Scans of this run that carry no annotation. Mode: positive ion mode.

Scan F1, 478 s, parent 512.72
data = [
    (477.69,100),
    (477.65,91),
    (463.62,70),
    (495.68,66),
    (495.71,57),
    (459.66,56),
    (445.63,53),
    (445.59,50),
    (417.57,49),
    (399.54,40),
    (449.63,39),
    (481.78,39),
    (478.65,38),
    (463.66,38),
    (435.60,33),
    (431.63,33),
    (417.60,33),
    (427.60,32),
    (459.62,31),
    (385.51,31),
    (399.58,31),
    (478.69,31)
]

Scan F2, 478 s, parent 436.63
data = [
    (419.59,100),
    (436.63,73),
    (401.56,65),
    (373.53,42),
    (436.59,40),
    (359.50,37),
    (387.53,37),
    (341.48,36),
    (401.59,35),
    (419.62,33),
    (405.56,30),
    (355.51,26),
    (436.66,24),
    (313.45,23),
    (173.54,22),
    (281.40,21),
    (369.50,21),
    (436.70,17)
]

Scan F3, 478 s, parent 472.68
data = [
    (439.63,100),
    (407.57,95),
    (425.57,89),
    (439.60,78),
    (421.60,75),
    (407.54,67),
    (425.60,60),
    (379.51,58),
    (389.55,51),
    (361.49,51),
    (361.52,49),
    (319.43,48),
    (347.46,48),
    (301.41,47),
    (397.54,45),
    (347.49,41)
]

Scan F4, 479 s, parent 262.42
data = [
    (155.22,100),
    (213.32,49),
    (167.27,29),
    (109.17,23),
    (195.30,18),
    (163.24,14),
    (153.24,12),
    (111.19,12),
    (127.20,10),
    (227.35,9),
    (171.27,8),
    (93.16,8),
    (107.19,5),
    (135.21,5),
    (125.22,5),
    (149.24,4),
    (123.17,1),
    (85.11,1)
]

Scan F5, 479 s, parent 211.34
data = [
    (95.14,100),
    (137.23,45),
    (179.28,43),
    (151.26,27),
    (119.20,21),
    (133.23,19),
    (91.14,14),
    (93.16,12),
    (97.16,12),
    (105.17,11),
    (161.26,11),
    (135.21,10),
    (71.12,9),
    (79.13,9),
    (95.18,9),
    (121.18,8),
    (81.11,3),
    (55.07,2),
    (129.08,2),
    (85.11,1),
    (123.17,1),
    (89.04,1)
]

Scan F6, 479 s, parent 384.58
data = [
    (349.51,100),
    (367.54,89),
    (384.63,86),
    (335.44,81),
    (367.50,78),
    (307.42,63),
    (349.47,60),
    (289.39,58),
    (335.48,57),
    (289.43,54),
    (321.45,46),
    (331.48,45),
    (303.46,45),
    (275.36,41),
    (321.49,41),
    (317.45,41)
]

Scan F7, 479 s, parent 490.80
data = [
    (490.80,100),
    (110.21,46),
    (472.77,30),
    (473.78,10),
    (416.73,7),
    (111.21,3),
    (462.78,2),
    (417.73,2),
    (454.75,2),
    (93.16,1),
    (444.75,1),
    (490.70,1),
    (173.54,1),
    (490.66,1),
    (81.15,1),
    (109.17,1),
    (151.22,1),
    (150.28,1),
    (473.65,1),
    (455.75,1),
    (463.78,1),
    (490.71,1)
]

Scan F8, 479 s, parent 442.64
data = [
    (407.57,100),
    (393.54,78),
    (425.60,70),
    (375.52,65),
    (347.49,53),
    (389.55,39),
    (329.46,39),
    (379.55,34),
    (333.46,34),
    (393.51,33),
    (442.64,31),
    (425.57,31),
    (365.52,31),
    (315.44,30),
    (361.52,29),
    (287.41,29),
    (442.73,16)
]

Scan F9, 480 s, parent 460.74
data = [
    (460.74,100),
    (406.70,52),
    (424.73,22),
    (254.46,13),
    (407.70,13),
    (98.19,9),
    (425.60,6),
    (392.67,5),
    (425.73,5),
    (393.54,4),
    (365.52,4),
    (411.54,4),
    (411.57,3),
    (333.46,3),
    (347.49,3),
    (365.48,3),
    (407.57,3),
    (426.61,3),
    (379.51,3),
    (375.52,3),
    (426.57,3),
    (391.66,3)
]

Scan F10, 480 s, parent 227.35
data = [
    (167.27,100),
    (139.25,28),
    (121.22,28),
    (149.24,18),
    (111.15,16),
    (107.19,15),
    (93.16,14),
    (195.29,13),
    (213.32,12),
    (163.27,11),
    (167.24,11),
    (55.07,11),
    (95.18,10),
    (131.22,9),
    (83.13,9),
    (81.15,8),
    (177.27,8),
    (85.11,7),
    (120.09,3),
    (135.18,2)
]

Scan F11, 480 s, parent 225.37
data = [
    (95.14,100),
    (207.34,99),
    (225.37,88),
    (121.22,83),
    (95.18,47),
    (97.16,46),
    (119.20,42),
    (165.25,37),
    (93.16,37),
    (81.15,35),
    (137.23,34),
    (91.14,31),
    (105.17,30),
    (109.17,30),
    (179.28,28),
    (123.20,28),
    (85.04,24),
    (118.10,23),
    (162.17,13),
    (162.13,10),
    (114.08,10),
    (144.14,9)
]

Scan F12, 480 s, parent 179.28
data = [
    (95.14,100),
    (179.28,89),
    (137.23,49),
    (133.23,47),
    (119.20,38),
    (91.14,36),
    (105.17,33),
    (161.26,27),
    (151.26,26),
    (93.16,23),
    (81.15,19),
    (121.18,15),
    (79.13,15),
    (135.21,14),
    (67.12,14),
    (55.11,14),
    (81.11,11),
    (115.09,8),
    (146.85,6),
    (146.84,6),
    (69.10,6),
    (57.02,6)
]

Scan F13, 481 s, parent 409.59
data = [
    (409.64,100),
    (409.55,25),
    (393.54,23),
    (375.52,22),
    (375.55,18),
    (393.58,16),
    (409.59,15),
    (391.56,13),
    (315.43,12),
    (347.49,11),
    (361.49,11),
    (331.48,11),
    (313.45,11),
    (392.56,9),
    (287.41,9),
    (329.46,9)
]

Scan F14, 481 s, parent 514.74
data = [
    (479.67,100),
    (447.61,73),
    (465.64,69),
    (465.60,53),
    (479.63,49),
    (497.70,44),
    (461.64,43),
    (429.58,43),
    (480.67,43),
    (419.59,42),
    (447.57,39),
    (461.67,39),
    (401.56,38),
    (447.65,37),
    (419.55,36),
    (479.70,35),
    (514.86,34),
    (498.70,33),
    (451.61,33),
    (448.61,32),
    (173.55,30),
    (415.59,29)
]

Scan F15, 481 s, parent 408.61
data = [
    (408.63,100),
    (391.56,11),
    (373.53,9),
    (408.61,6),
    (391.53,6),
    (408.57,6),
    (331.48,5),
    (359.51,5),
    (313.45,4),
    (345.51,4),
    (341.48,4),
    (359.47,4),
    (271.40,3),
    (331.45,3),
    (285.43,3),
    (327.48,3),
    (219.28,3),
    (127.16,2)
]

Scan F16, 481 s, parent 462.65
data = [
    (462.74,100),
    (462.67,53),
    (445.63,45),
    (334.61,42),
    (406.70,41),
    (462.64,36),
    (413.55,27),
    (427.60,24),
    (395.53,24),
    (367.50,21),
    (431.60,20),
    (462.70,18),
    (353.47,17),
    (424.73,16),
    (335.44,16),
    (445.59,16),
    (395.56,16),
    (445.66,15),
    (421.57,15),
    (317.45,14),
    (177.27,13),
    (205.29,13)
]

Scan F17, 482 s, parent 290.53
data = [
    (290.54,100),
    (138.26,69),
    (155.22,12),
    (209.36,10),
    (213.32,8),
    (173.30,7),
    (163.24,6),
    (125.22,6),
    (107.19,5),
    (231.33,4),
    (109.17,4),
    (191.33,4),
    (195.29,4),
    (135.21,4),
    (237.38,4),
    (255.41,4)
]

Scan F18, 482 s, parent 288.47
data = [
    (239.36,100),
    (193.31,57),
    (221.34,50),
    (133.23,38),
    (175.29,32),
    (203.31,26),
    (157.26,16),
    (271.42,16),
    (137.20,13),
    (111.15,8),
    (179.28,7),
    (253.39,7),
    (109.17,7),
    (147.26,6),
    (131.22,5),
    (159.27,5),
    (230.28,2)
]

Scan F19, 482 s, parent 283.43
data = [
    (181.27,100),
    (223.35,97),
    (265.41,62),
    (113.17,57),
    (107.19,52),
    (225.34,51),
    (205.33,50),
    (283.43,49),
    (181.30,42),
    (111.15,39),
    (123.20,38),
    (163.27,36),
    (207.31,35),
    (111.19,32),
    (135.21,29),
    (177.27,28),
    (69.10,21),
    (139.18,16)
]

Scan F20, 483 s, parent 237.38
data = [
    (179.28,100),
    (221.34,67),
    (161.26,44),
    (203.31,36),
    (133.23,31),
    (193.31,25),
    (175.29,23),
    (163.24,23),
    (137.20,20),
    (109.17,20),
    (111.15,20),
    (105.17,19),
    (151.23,18),
    (119.20,18),
    (179.25,17),
    (207.31,15),
    (85.11,6),
    (69.10,6),
    (105.14,6)
]

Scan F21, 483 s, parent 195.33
data = [
    (135.25,100),
    (195.33,77),
    (177.30,63),
    (119.20,60),
    (93.16,50),
    (121.18,40),
    (107.19,35),
    (137.23,30),
    (135.21,30),
    (159.27,29),
    (81.15,27),
    (133.23,26),
    (149.28,25),
    (79.13,24),
    (121.22,24),
    (114.08,24),
    (91.14,21),
    (55.07,8),
    (110.07,6),
    (91.04,6),
    (73.01,5),
    (132.10,5)
]

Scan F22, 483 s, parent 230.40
data = [
    (114.20,100),
    (195.33,35),
    (199.15,18),
    (146.26,14),
    (177.30,12),
    (135.25,9),
    (69.14,9),
    (57.13,7),
    (149.28,7),
    (119.20,6),
    (129.22,5),
    (159.27,5),
    (213.36,5),
    (107.19,4),
    (113.17,4),
    (93.16,4),
    (180.29,4),
    (146.86,2),
    (146.84,1),
    (87.94,1),
    (146.85,1),
    (227.90,1)
]

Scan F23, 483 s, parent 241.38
data = [
    (205.33,100),
    (187.30,59),
    (163.27,42),
    (169.27,41),
    (121.18,40),
    (241.38,31),
    (111.15,26),
    (223.35,26),
    (159.27,25),
    (125.18,24),
    (93.16,22),
    (135.25,20),
    (195.33,19),
    (145.24,19),
    (91.14,17),
    (177.30,17),
    (69.10,4)
]

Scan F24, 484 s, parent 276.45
data = [
    (163.27,100),
    (209.32,55),
    (241.38,45),
    (195.33,44),
    (111.15,29),
    (125.18,27),
    (145.24,24),
    (135.25,24),
    (191.30,23),
    (121.22,18),
    (181.30,16),
    (67.12,15),
    (85.15,13),
    (276.43,12),
    (276.40,11),
    (119.20,10)
]

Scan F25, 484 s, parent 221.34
data = [
    (114.08,100),
    (121.18,98),
    (163.24,78),
    (205.33,76),
    (135.21,67),
    (123.20,64),
    (181.27,57),
    (163.27,57),
    (142.10,56),
    (187.30,44),
    (107.19,43),
    (93.16,39),
    (159.27,38),
    (177.27,32),
    (149.24,28),
    (121.22,28),
    (91.14,26),
    (79.13,26),
    (160.13,22),
    (132.10,14),
    (201.17,12),
    (55.07,12)
]

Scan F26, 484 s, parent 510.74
data = [
    (475.67,100),
    (493.70,90),
    (443.61,65),
    (461.64,56),
    (415.59,50),
    (173.54,47),
    (457.64,43),
    (429.62,39),
    (476.67,38),
    (510.74,37),
    (494.70,37),
    (397.56,35),
    (447.61,33),
    (433.62,33),
    (401.52,30),
    (510.82,23)
]

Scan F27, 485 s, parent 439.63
data = [
    (423.58,100),
    (405.56,97),
    (405.59,80),
    (391.53,71),
    (408.63,61),
    (423.62,58),
    (439.59,55),
    (345.48,53),
    (422.61,46),
    (363.50,44),
    (377.53,42),
    (439.63,38),
    (361.52,37),
    (283.41,37),
    (373.50,36),
    (408.57,35)
]

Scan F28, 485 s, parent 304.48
data = [
    (237.35,100),
    (177.27,35),
    (195.29,26),
    (163.24,24),
    (205.29,14),
    (223.32,14),
    (181.27,13),
    (269.40,13),
    (121.18,12),
    (149.24,10),
    (209.32,7),
    (255.38,6),
    (238.35,5),
    (193.28,4),
    (111.15,4),
    (304.53,4),
    (115.15,3)
]

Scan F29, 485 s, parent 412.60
data = [
    (395.56,100),
    (377.53,89),
    (363.50,69),
    (317.45,63),
    (345.48,54),
    (349.51,37),
    (412.61,37),
    (335.48,37),
    (303.42,35),
    (359.51,34),
    (299.42,34),
    (331.48,32),
    (289.39,30),
    (285.39,29),
    (395.53,28),
    (289.43,28),
    (412.69,27)
]

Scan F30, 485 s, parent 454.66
data = [
    (421.60,100),
    (407.57,62),
    (439.63,58),
    (389.54,57),
    (439.60,50),
    (407.54,49),
    (421.57,47),
    (361.52,45),
    (403.57,42),
    (389.51,39),
    (343.49,35),
    (361.49,34),
    (379.51,33),
    (329.46,32),
    (114.20,32),
    (375.55,28)
]

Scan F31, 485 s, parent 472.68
data = [
    (437.61,100),
    (423.58,74),
    (405.56,71),
    (377.53,55),
    (455.64,48),
    (345.48,45),
    (419.59,40),
    (359.50,38),
    (363.50,37),
    (423.55,37),
    (437.65,36),
    (437.58,31),
    (373.50,31),
    (391.53,29),
    (331.48,29),
    (395.56,29),
    (472.74,14)
]

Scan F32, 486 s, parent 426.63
data = [
    (391.56,100),
    (409.59,95),
    (409.56,67),
    (377.53,57),
    (391.53,51),
    (331.48,47),
    (359.51,39),
    (377.50,39),
    (373.53,37),
    (349.47,36),
    (345.51,36),
    (363.50,34),
    (426.64,34),
    (331.45,32),
    (363.54,30),
    (349.51,29),
    (426.69,21)
]

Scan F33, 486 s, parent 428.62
data = [
    (395.56,100),
    (363.50,83),
    (381.53,82),
    (335.48,63),
    (413.59,53),
    (317.45,49),
    (303.42,46),
    (377.53,43),
    (381.50,42),
    (353.51,42),
    (395.53,39),
    (367.54,39),
    (321.45,38),
    (335.44,37),
    (413.56,34),
    (345.48,34)
]

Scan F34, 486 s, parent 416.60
data = [
    (416.69,100),
    (381.53,97),
    (367.50,94),
    (349.47,78),
    (321.45,63),
    (307.42,51),
    (399.56,51),
    (353.51,50),
    (339.48,47),
    (289.39,43),
    (261.37,38),
    (303.42,35),
    (381.57,34),
    (279.40,33),
    (173.54,32),
    (275.40,30),
    (325.45,30),
    (416.73,19),
    (416.66,15)
]

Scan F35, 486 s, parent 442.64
data = [
    (409.59,100),
    (169.25,85),
    (377.53,76),
    (395.53,72),
    (109.17,67),
    (409.55,64),
    (377.50,57),
    (395.56,57),
    (349.47,53),
    (427.58,46),
    (359.50,45),
    (391.56,42),
    (349.51,40),
    (427.62,40),
    (335.44,39),
    (367.50,38)
]

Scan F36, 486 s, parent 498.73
data = [
    (463.66,100),
    (449.63,63),
    (481.68,61),
    (431.60,58),
    (449.59,55),
    (445.63,54),
    (403.57,51),
    (481.65,48),
    (463.62,47),
    (385.55,43),
    (403.54,42),
    (464.66,41),
    (435.63,34),
    (445.66,34),
    (371.52,33),
    (431.56,30),
    (421.57,29),
    (417.57,29),
    (417.60,29),
    (421.60,28),
    (482.69,28),
    (463.69,28)
]

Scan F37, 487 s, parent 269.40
data = [
    (237.35,100),
    (177.27,91),
    (191.30,67),
    (163.24,50),
    (195.29,47),
    (121.18,43),
    (149.24,41),
    (269.40,40),
    (153.24,39),
    (123.20,38),
    (209.32,36),
    (135.21,32),
    (121.22,31),
    (111.15,26),
    (219.32,25),
    (131.22,24),
    (177.23,11),
    (115.15,10),
    (97.12,8)
]

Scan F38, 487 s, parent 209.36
data = [
    (109.21,100),
    (85.04,26),
    (149.24,25),
    (67.12,18),
    (111.15,17),
    (121.22,17),
    (149.28,15),
    (173.54,14),
    (107.19,14),
    (209.32,14),
    (125.18,13),
    (93.16,12),
    (209.36,12),
    (191.33,11),
    (69.14,10),
    (135.21,10),
    (191.30,10),
    (103.07,6),
    (144.14,6),
    (126.11,5),
    (86.05,4),
    (167.18,2)
]

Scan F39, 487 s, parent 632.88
data = [
    (173.54,100),
    (450.69,86),
    (615.89,35),
    (494.72,34),
    (581.81,27),
    (95.14,22),
    (111.15,19),
    (135.21,18),
    (617.83,18),
    (616.89,16),
    (451.69,15),
    (113.17,15),
    (137.20,14),
    (129.18,14),
    (247.34,14),
    (203.27,14),
    (151.23,14),
    (179.25,14),
    (193.28,13),
    (217.30,13),
    (233.31,13),
    (99.14,12)
]

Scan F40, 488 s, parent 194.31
data = [
    (194.31,100),
    (153.24,14),
    (135.18,11),
    (138.23,4),
    (130.15,4),
    (179.27,4),
    (137.23,3),
    (107.16,3),
    (93.16,2),
    (194.27,2),
    (194.35,2),
    (112.08,2),
    (79.13,2),
    (110.21,2),
    (58.12,2),
    (119.20,2),
    (152.22,2),
    (107.19,2),
    (121.22,2),
    (102.12,1),
    (146.85,1),
    (146.85,1)
]

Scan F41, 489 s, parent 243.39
data = [
    (243.39,100),
    (225.37,13),
    (197.35,13),
    (95.18,8),
    (123.20,7),
    (165.25,6),
    (151.22,6),
    (213.31,6),
    (105.17,6),
    (183.28,5),
    (212.41,5),
    (81.15,5),
    (121.22,4),
    (228.35,4),
    (147.26,4),
    (57.09,4)
]

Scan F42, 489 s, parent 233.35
data = [
    (233.44,100),
    (233.35,25),
    (173.27,24),
    (145.24,18),
    (233.38,16),
    (159.24,12),
    (131.22,12),
    (159.27,11),
    (173.30,10),
    (117.19,10),
    (205.33,9),
    (233.31,9),
    (152.10,8),
    (138.24,8),
    (166.26,8),
    (108.07,8),
    (105.17,8),
    (119.20,7),
    (201.25,5),
    (201.15,4),
    (159.20,4)
]

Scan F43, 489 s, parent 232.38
data = [
    (232.44,100),
    (165.25,14),
    (137.23,11),
    (197.31,5),
    (106.07,4),
    (189.34,4),
    (109.21,4),
    (169.29,4),
    (150.10,3),
    (155.26,3),
    (215.34,2),
    (201.31,2),
    (119.20,2),
    (95.18,2),
    (183.28,2),
    (232.36,2),
    (129.22,2),
    (191.30,2),
    (146.85,1),
    (201.15,1),
    (168.13,1),
    (146.84,1)
]

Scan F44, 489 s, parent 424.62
data = [
    (424.73,100),
    (424.66,65),
    (407.57,64),
    (389.55,56),
    (375.52,35),
    (347.49,34),
    (329.46,32),
    (361.52,31),
    (424.62,27),
    (389.58,25),
    (357.49,23),
    (343.49,21),
    (424.58,20),
    (407.61,19),
    (287.41,18),
    (283.41,18),
    (301.44,18),
    (371.52,18)
]

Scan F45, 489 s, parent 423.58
data = [
    (423.67,100),
    (407.57,99),
    (423.58,99),
    (389.55,93),
    (375.52,46),
    (361.52,42),
    (329.46,40),
    (347.49,36),
    (389.58,33),
    (301.44,33),
    (345.48,32),
    (357.49,31),
    (405.56,31),
    (423.62,30),
    (406.59,28),
    (285.43,25),
    (173.55,25)
]

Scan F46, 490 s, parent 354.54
data = [
    (145.23,100),
    (337.50,97),
    (73.14,97),
    (319.47,90),
    (305.44,45),
    (291.45,44),
    (277.42,41),
    (217.30,41),
    (259.39,40),
    (337.46,37),
    (277.38,36),
    (354.54,34),
    (323.43,33),
    (273.42,33),
    (301.44,31),
    (231.37,29)
]

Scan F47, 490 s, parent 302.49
data = [
    (235.37,100),
    (267.42,53),
    (249.40,48),
    (193.31,46),
    (111.15,24),
    (175.29,19),
    (302.57,19),
    (95.14,17),
    (217.34,16),
    (99.14,15),
    (135.21,12),
    (239.36,12),
    (133.23,11),
    (135.25,11),
    (253.39,9),
    (302.51,9),
    (115.15,6),
    (123.17,6)
]

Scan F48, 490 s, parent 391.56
data = [
    (149.17,100),
    (391.52,44),
    (391.56,42),
    (373.53,17),
    (375.55,17),
    (391.65,15),
    (331.48,15),
    (375.52,14),
    (313.45,14),
    (173.54,12),
    (360.50,10),
    (253.37,10),
    (295.43,10),
    (359.51,10),
    (271.40,10),
    (299.42,10),
    (357.52,10),
    (313.42,10),
    (167.20,7)
]

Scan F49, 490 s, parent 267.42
data = [
    (249.40,100),
    (109.21,91),
    (111.15,65),
    (189.31,56),
    (267.42,49),
    (209.32,45),
    (231.37,45),
    (207.34,43),
    (207.31,39),
    (93.16,38),
    (217.34,36),
    (147.23,34),
    (171.29,34),
    (119.20,33),
    (133.23,32),
    (107.19,31)
]

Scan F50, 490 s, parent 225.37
data = [
    (225.37,100),
    (197.35,73),
    (57.09,49),
    (121.22,34),
    (161.29,32),
    (125.22,28),
    (107.19,27),
    (81.15,25),
    (95.18,23),
    (93.16,23),
    (119.20,22),
    (105.17,19),
    (67.12,18),
    (79.13,15),
    (111.15,14),
    (109.21,13),
    (85.04,8),
    (118.10,7),
    (55.07,5),
    (85.11,4)
]

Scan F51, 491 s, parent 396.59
data = [
    (379.55,100),
    (361.52,80),
    (347.49,55),
    (379.51,54),
    (229.37,54),
    (301.44,48),
    (396.59,46),
    (319.47,44),
    (333.50,42),
    (329.46,41),
    (319.43,33),
    (361.49,32),
    (347.46,31),
    (287.41,30),
    (333.46,30),
    (273.38,29)
]

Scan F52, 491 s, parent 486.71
data = [
    (110.21,100),
    (453.63,44),
    (421.57,41),
    (439.60,32),
    (393.55,27),
    (453.66,27),
    (361.49,23),
    (421.60,20),
    (435.63,19),
    (379.52,18),
    (403.58,17),
    (333.46,16),
    (435.60,16),
    (407.54,15),
    (411.57,15),
    (454.63,14),
    (470.76,14),
    (375.55,14),
    (471.66,10)
]

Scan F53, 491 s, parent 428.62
data = [
    (393.54,100),
    (411.57,90),
    (379.51,87),
    (333.46,63),
    (361.49,63),
    (393.58,60),
    (365.52,53),
    (351.49,50),
    (319.43,38),
    (273.38,37),
    (428.70,36),
    (315.43,36),
    (301.41,34),
    (305.44,31),
    (361.52,30),
    (379.55,30),
    (291.41,29)
]

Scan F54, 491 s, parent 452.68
data = [
    (417.60,100),
    (435.63,81),
    (435.60,64),
    (403.54,49),
    (452.68,48),
    (417.57,44),
    (452.64,44),
    (357.52,40),
    (403.57,40),
    (357.49,36),
    (375.52,35),
    (385.55,34),
    (389.55,31),
    (399.58,31),
    (371.55,31),
    (389.58,30),
    (339.50,30)
]

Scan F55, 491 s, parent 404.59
data = [
    (404.68,100),
    (404.57,71),
    (355.49,56),
    (337.46,51),
    (369.52,48),
    (309.44,47),
    (404.65,42),
    (387.56,41),
    (295.41,39),
    (138.19,37),
    (277.38,36),
    (179.28,33),
    (249.36,30),
    (231.33,29),
    (327.47,29),
    (363.50,28),
    (161.26,27),
    (115.15,21)
]

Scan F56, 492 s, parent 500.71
data = [
    (465.67,100),
    (465.64,98),
    (433.58,78),
    (451.61,76),
    (433.62,68),
    (447.64,57),
    (483.70,55),
    (483.66,52),
    (405.56,52),
    (387.53,49),
    (423.58,45),
    (437.61,43),
    (373.50,43),
    (419.59,42),
    (405.59,39),
    (447.61,38),
    (451.64,38),
    (484.67,37),
    (419.62,37),
    (415.59,36),
    (500.80,22),
    (500.75,19)
]

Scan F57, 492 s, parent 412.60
data = [
    (379.55,100),
    (397.54,70),
    (379.51,68),
    (347.49,67),
    (397.58,65),
    (365.49,60),
    (365.52,52),
    (319.47,51),
    (351.49,49),
    (319.43,48),
    (337.46,47),
    (361.52,44),
    (301.44,43),
    (347.46,42),
    (287.41,41),
    (277.38,38)
]

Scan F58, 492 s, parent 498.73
data = [
    (463.66,100),
    (431.60,66),
    (481.68,65),
    (449.63,59),
    (403.57,58),
    (463.62,54),
    (449.59,50),
    (464.66,48),
    (445.63,48),
    (463.69,39),
    (481.65,38),
    (385.55,36),
    (431.56,35),
    (403.54,33),
    (417.60,33),
    (482.65,32),
    (482.69,31),
    (343.49,30),
    (371.52,30),
    (417.57,30),
    (445.66,29),
    (435.63,29)
]

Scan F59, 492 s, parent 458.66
data = [
    (423.58,100),
    (409.56,79),
    (391.53,66),
    (441.61,64),
    (363.50,64),
    (423.62,51),
    (331.45,41),
    (349.47,39),
    (381.53,36),
    (345.48,35),
    (391.56,34),
    (377.53,32),
    (395.56,30),
    (303.42,29),
    (373.50,29),
    (173.54,28),
    (458.74,25),
    (458.66,17)
]

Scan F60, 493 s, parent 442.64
data = [
    (395.53,100),
    (409.59,87),
    (409.56,87),
    (349.47,63),
    (377.53,61),
    (377.50,58),
    (427.58,55),
    (395.56,53),
    (367.50,49),
    (349.51,48),
    (381.53,41),
    (317.42,41),
    (427.62,40),
    (363.50,39),
    (391.56,38),
    (335.44,38)
]

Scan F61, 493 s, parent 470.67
data = [
    (421.57,100),
    (435.60,99),
    (435.63,98),
    (453.63,95),
    (403.54,82),
    (453.66,73),
    (375.52,65),
    (403.57,62),
    (361.49,47),
    (357.52,46),
    (407.57,45),
    (417.60,44),
    (421.60,44),
    (343.46,42),
    (375.55,40),
    (389.55,38),
    (393.54,38),
    (470.67,27),
    (470.71,24)
]

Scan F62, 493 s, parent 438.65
data = [
    (423.58,100),
    (405.56,89),
    (391.53,80),
    (405.59,77),
    (423.62,65),
    (345.48,55),
    (363.50,52),
    (373.50,49),
    (377.53,48),
    (391.56,43),
    (373.53,41),
    (285.39,38),
    (387.56,37),
    (313.42,35),
    (345.51,34),
    (331.45,31)
]

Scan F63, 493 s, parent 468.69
data = [
    (433.62,100),
    (451.64,91),
    (419.59,63),
    (401.56,54),
    (451.61,46),
    (373.53,44),
    (433.58,41),
    (415.59,40),
    (419.55,40),
    (468.69,37),
    (387.56,37),
    (468.77,37),
    (355.51,37),
    (433.65,37),
    (405.59,30),
    (391.56,29),
    (391.53,27),
    (327.48,27),
    (359.50,26),
    (468.65,17),
    (451.68,17)
]

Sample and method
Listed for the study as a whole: Synechococcus, environmental samples
Instrument: Orbitrap ID-X
Preparation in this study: Solid-phase extraction (PPL) of marine DOM and algal extracts; LC-MS/MS on Orbitrap ID-X, positive mode, data-dependent MS2.
Extract: PPL solid-phase extraction
Method: Orbitrap ID-X, positive mode, MS2
Project: DOM Interlab-LCMS 2021 - lab13
Tags: DOM, Interlab study
